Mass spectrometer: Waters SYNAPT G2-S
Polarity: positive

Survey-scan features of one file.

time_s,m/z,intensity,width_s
23,352.1934,7.3e4,11
23,337.1826,7.0e4,10
23,413.2346,6.2e4,10
23,559.1642,6.2e4,8
23,339.1978,5.1e4,10
23,118.9796,4.8e4,11
23,309.1513,4.8e4,14
23,116.9725,4.7e4,13
23,531.1333,4.3e4,7
23,519.2399,4.1e4,8
23,550.6277,3.8e4,12
23,264.8731,3.7e4,8
23,183.1173,3.6e4,14
23,72.9376,3.5e4,15
23,666.6020,3.4e4,10
23,669.4725,3.4e4,10
23,463.2370,2.8e4,10
23,457.2448,2.6e4,13
23,244.8676,2.5e4,7
23,743.5096,2.5e4,13
23,98.9620,2.4e4,10
23,370.2034,2.4e4,11
23,640.5860,2.4e4,10
23,338.3419,2.3e4,56
23,263.9017,2.3e4,10
23,522.5969,2.3e4,11
23,209.1329,2.1e4,14
23,697.5043,2.0e4,9
23,118.9679,1.9e4,13
23,378.2088,1.8e4,10
23,218.8677,1.8e4,8
23,369.1956,1.8e4,14
23,421.2504,1.8e4,10
23,641.4422,1.8e4,13
23,408.7876,1.7e4,9
23,435.2043,1.7e4,14
23,386.2752,1.6e4,14
23,441.2292,1.6e4,13
23,398.2346,1.5e4,13
23,232.8837,1.5e4,10
23,290.8887,1.4e4,11
23,615.3365,1.4e4,9
23,244.2638,1.4e4,10
23,355.1930,1.4e4,11
23,668.6157,1.4e4,11
23,86.9534,1.4e4,14
23,287.8893,1.4e4,8
23,692.6172,1.4e4,11
23,130.9880,1.4e4,14
23,498.1230,1.3e4,8
23,318.7927,1.3e4,8
23,526.1544,1.3e4,7
23,638.5710,1.3e4,10
23,357.2082,1.3e4,10
23,558.1594,1.2e4,8
23,403.2045,1.2e4,10
23,363.7901,1.2e4,8
23,399.2191,1.1e4,10
23,202.8728,1.1e4,8
23,694.6317,1.1e4,13
23,457.0963,1.1e4,8
23,100.9573,1.1e4,10
23,397.2150,1.1e4,16
23,250.8591,1.1e4,9
23,667.4574,1.1e4,13
23,715.4784,1.0e4,13
23,152.0627,1.0e4,14
23,551.4098,1.0e4,13
23,307.1358,9.7e3,14
23,282.8834,9.6e3,8
23,281.9122,9.6e3,10
23,485.1280,9.5e3,7
23,364.8343,9.5e3,6
23,201.8652,9.3e3,13
23,403.1781,9.1e3,13
23,557.1682,9.0e3,6
23,297.1504,9.0e3,14
23,445.2251,8.9e3,13
23,612.5554,8.8e3,10
23,366.2091,8.8e3,11
23,515.1367,8.7e3,8
23,356.1901,8.5e3,10
23,125.9849,8.4e3,14
23,845.3705,8.1e3,7
23,813.5157,8.1e3,19
23,146.9747,8.0e3,14
23,599.3229,8.0e3,8
23,391.1404,7.7e3,8
23,383.2101,7.7e3,15
23,130.9666,7.7e3,16
23,225.0913,7.6e3,15
23,277.1797,7.6e3,13
23,411.2403,7.5e3,15
23,285.2425,7.4e3,16
23,172.8626,7.4e3,7
23,725.5287,7.4e3,19
23,487.2709,7.4e3,14
23,114.9571,7.1e3,13
23,236.8783,7.1e3,9
23,626.5709,7.0e3,9
23,387.2764,6.9e3,12
23,343.1931,6.9e3,16
23,571.2923,6.9e3,7
23,529.1398,6.8e3,7
23,563.1617,6.6e3,4
23,265.9023,6.6e3,9
23,249.8865,6.4e3,8
23,483.1130,6.0e3,5
23,494.5648,6.0e3,10
23,250.8938,5.9e3,8
23,384.2193,5.9e3,11
23,652.5862,5.7e3,6
23,139.9638,5.6e3,10
23,325.1839,5.6e3,6
23,272.2662,5.5e3,18
23,266.8739,5.4e3,4
23,163.1124,5.4e3,13
23,664.5864,5.4e3,10
23,277.8806,5.4e3,9
23,95.0861,5.3e3,26
23,654.6016,5.2e3,8
23,410.7884,5.1e3,5
23,655.4560,5.1e3,16
23,613.4110,5.0e3,20
23,548.6120,5.0e3,8
23,449.2585,4.8e3,12
23,742.5038,4.4e3,7
23,422.1437,4.3e3,17
23,267.8970,4.3e3,6
24,251.1798,8.8e5,14
24,373.2273,3.9e5,14
24,341.3050,2.4e5,31
24,127.9800,1.4e5,13
24,97.9694,1.0e5,13
24,315.1931,8.0e4,14
24,371.2116,6.4e4,13
24,387.2063,5.4e4,13
24,249.1641,5.4e4,13
24,385.2020,5.1e4,10
24,415.2117,3.2e4,14
24,299.2945,3.1e4,32
24,107.0497,2.6e4,13
24,141.0704,2.5e4,14
24,437.1941,2.2e4,14
24,473.1512,2.1e4,9
24,169.1017,2.1e4,14
24,430.2022,2.1e4,14
24,393.2195,2.0e4,10
24,771.5416,2.0e4,9
24,267.2685,1.9e4,27
24,429.2139,1.8e4,13
24,413.1980,1.6e4,10
24,637.3043,1.6e4,27
24,372.2596,1.5e4,14
24,165.0704,1.4e4,14
24,237.1488,1.4e4,13
24,454.2608,1.3e4,13
24,247.1482,1.3e4,13
24,503.2662,1.3e4,31
24,265.1588,1.2e4,13
24,139.9885,1.2e4,13
24,123.0560,1.1e4,14
24,181.1018,1.1e4,13
24,155.0861,1.0e4,14
24,543.1920,1.0e4,18
24,292.2025,9.3e3,10
24,195.1175,9.1e3,14
24,347.1860,8.9e3,15
24,111.9690,8.9e3,13
24,153.0699,8.8e3,14
24,799.6043,8.6e3,34
24,505.2821,8.3e3,7
24,377.1637,7.9e3,13
24,331.2421,7.8e3,34
24,467.2696,7.1e3,10
24,515.1611,7.1e3,14
24,403.2146,7.1e3,17
24,192.9800,6.9e3,16
24,517.4253,6.6e3,20
24,737.2285,6.5e3,8
24,132.9831,6.3e3,13
24,445.1406,6.0e3,12
24,419.1968,5.9e3,14
24,288.2902,5.8e3,8
24,639.4270,5.7e3,15
24,349.1310,5.7e3,7
24,263.1434,5.6e3,10
24,401.2197,5.5e3,16
24,451.2106,5.5e3,25
24,487.1307,5.4e3,4
24,477.2505,5.3e3,9
24,576.1657,5.3e3,6
24,391.2290,4.8e3,31
24,85.1018,4.7e3,6
24,272.2951,4.5e3,4
24,299.1619,4.3e3,9
25,458.2338,3.1e4,20
25,310.2378,1.7e4,14
25,239.2373,1.3e4,17
25,167.0860,1.0e4,14
25,291.1956,9.8e3,13
25,181.0865,9.2e3,14
25,426.2301,8.6e3,12
25,421.1807,7.2e3,18
25,695.4916,7.1e3,14
25,463.1716,6.6e3,16
25,530.1289,6.4e3,7
25,325.2355,5.3e3,22
25,461.1145,5.2e3,15
25,405.2161,5.1e3,9
25,327.2897,5.1e3,25
25,314.1424,4.0e3,14
26,313.2738,1.7e5,18
26,271.2633,2.3e4,21
26,149.0602,1.6e4,14
26,453.1663,1.4e4,16
26,331.1675,1.1e4,16
26,427.1996,1.1e4,17
26,475.2349,9.3e3,15
26,401.1875,6.7e3,11
26,181.0655,5.2e3,14
27,409.1885,2.1e4,16
27,411.2053,1.1e4,15
27,449.2113,1.1e4,27
27,767.4286,8.6e3,12
27,453.2899,5.5e3,56
27,425.1619,4.8e3,15
27,109.1017,4.8e3,20
28,353.2662,1.6e5,21
28,395.2093,1.1e5,19
28,331.2843,1.7e4,21
28,505.2778,6.4e3,7
28,257.2477,4.5e3,11
28,725.4885,3.7e3,9
29,369.2381,1.5e4,26
29,711.5725,7.8e3,19
29,364.2732,6.3e3,18
29,249.2577,3.0e3,17
32,359.3155,5.1e4,34
32,443.2676,3.8e4,34
32,739.6042,9.4e3,23
32,398.2741,8.4e3,37
32,753.5151,6.7e3,20
32,659.2859,5.2e3,38
32,324.2291,3.7e3,42
33,381.2973,2.9e5,34
33,327.2175,6.8e3,10
33,367.2816,5.2e3,28
33,487.2939,3.7e3,8
34,285.2794,8.9e3,34
34,378.2887,5.8e3,20
35,397.2706,3.3e4,40
36,383.3055,1.3e4,37
36,511.3358,4.3e3,10
36,517.4251,3.5e3,24
36,423.2502,2.8e3,7
37,399.2745,4.7e3,18
37,361.3238,3.8e3,27
37,663.4544,3.1e3,17
37,439.3548,3.1e3,6
37,134.9957,2.7e3,10
38,539.3519,3.5e3,34
38,495.4406,2.3e3,21
40,643.4151,3.7e3,14
40,428.2851,2.9e3,27
41,365.2077,4.6e3,17
41,456.3160,2.6e3,20
42,369.3337,2.7e3,5
42,400.2552,2.5e3,20
42,423.1988,2.3e3,10
42,626.5716,2.2e3,8
43,409.2338,3.3e3,15
44,637.4089,3.6e3,31
44,361.3659,2.8e3,41
44,464.3740,2.6e3,16
44,296.2955,2.3e3,9
46,365.2679,7.9e3,23
46,369.2403,3.2e3,9
46,397.2037,2.7e3,15
46,331.0999,2.2e3,21
47,241.2360,2.5e3,26
47,396.1720,2.5e3,7
48,685.4635,3.6e3,27
48,132.9828,3.3e3,9
48,390.2118,2.5e3,9
50,494.5660,2.6e3,42
50,440.1547,2.4e3,8
51,342.1854,3.4e3,12
51,385.2283,3.1e3,23
51,369.2293,3.0e3,9
51,487.2962,2.5e3,12
51,539.9129,2.5e3,11
52,309.1749,2.9e3,16
53,551.3300,4.4e3,57
53,341.1769,3.1e3,40
53,1078.8165,2.3e3,20
54,553.3866,4.8e3,32
54,620.1580,2.1e3,16
55,369.2330,4.3e3,41
55,459.2767,4.2e3,16
55,754.5503,3.5e3,38
55,471.2879,3.2e3,48
55,368.2028,2.6e3,25
55,385.3460,2.3e3,22
55,714.5375,2.1e3,9
56,245.1387,2.5e3,34
56,133.9287,2.3e3,10
56,721.4753,2.2e3,14
56,626.5707,2.1e3,14
57,423.1998,2.6e3,34
57,453.3678,2.6e3,19
59,775.4817,2.8e3,24
59,767.3466,2.3e3,50
60,365.2014,5.5e3,12
60,342.1740,3.3e3,28
60,468.3885,2.7e3,11
60,583.3966,2.4e3,20
60,307.1947,2.2e3,10
60,194.1182,2.1e3,8
61,369.1857,4.5e3,32
61,299.1908,2.8e3,20
61,327.2299,2.7e3,13
61,452.2833,2.7e3,13
61,127.0352,2.3e3,10
62,645.5045,2.6e3,29
62,597.2300,2.4e3,26
62,480.4257,2.3e3,36
63,403.2156,2.8e3,16
63,524.3596,2.5e3,14
64,365.2082,4.1e3,28
64,663.4546,2.9e3,37
64,509.4560,2.5e3,17
64,404.1195,2.5e3,72
64,539.9123,2.3e3,9
65,429.2318,5.2e3,18
65,397.2113,3.6e3,10
65,516.3619,2.8e3,15
66,517.4265,3.0e3,9
66,419.3733,2.4e3,37
66,141.9840,2.1e3,8
66,392.8157,2.0e3,10
68,303.2303,2.7e3,32
68,548.9273,2.3e3,16
69,351.1808,3.0e3,68
69,517.3694,2.7e3,28
69,577.5176,2.4e3,19
69,431.2281,2.4e3,8
69,394.2216,2.3e3,12
69,521.2427,2.2e3,7
69,231.2113,2.1e3,13
70,565.3446,4.4e3,6
70,385.2269,3.6e3,47
70,762.3903,2.5e3,22
70,457.3497,2.2e3,10
70,313.3663,2.2e3,12
70,74.9534,2.1e3,17
71,383.2428,3.1e3,24
72,309.2061,4.2e3,90
72,343.2220,2.8e3,24
72,367.2148,2.7e3,19
72,285.2434,2.6e3,21
72,214.9175,2.3e3,23
72,440.1552,2.3e3,16
72,409.1335,2.2e3,14
72,255.1053,2.1e3,15
73,439.3578,2.3e3,9
74,568.9330,3.2e3,50
74,859.6044,3.1e3,45
75,693.6213,2.7e3,53
75,540.4136,2.4e3,8
75,483.3443,2.2e3,8
75,847.5406,2.2e3,14
75,403.1366,1.9e3,12
78,565.3512,5.1e3,42
78,685.4634,2.5e3,11
78,752.0728,2.4e3,18
79,489.3980,2.2e3,11
79,279.1605,1.9e3,7
80,385.3457,2.3e3,11
80,237.2221,2.3e3,7
80,255.2324,2.3e3,13
80,353.3036,2.1e3,22
80,442.3884,2.0e3,13
80,253.1426,2.0e3,11
81,637.4064,2.8e3,16
81,1078.8177,2.5e3,19
81,449.1566,2.5e3,56
81,516.3618,2.3e3,12
82,453.1626,2.4e3,7
83,521.2432,2.8e3,16
83,403.2189,2.3e3,8
83,492.8625,2.3e3,15
83,339.1602,2.2e3,8
84,384.2192,2.7e3,21
84,400.3425,2.7e3,42
85,553.3853,5.6e3,9
85,554.3741,4.8e3,67
85,511.3387,4.2e3,48
85,143.9603,2.5e3,27
85,464.3737,2.5e3,12
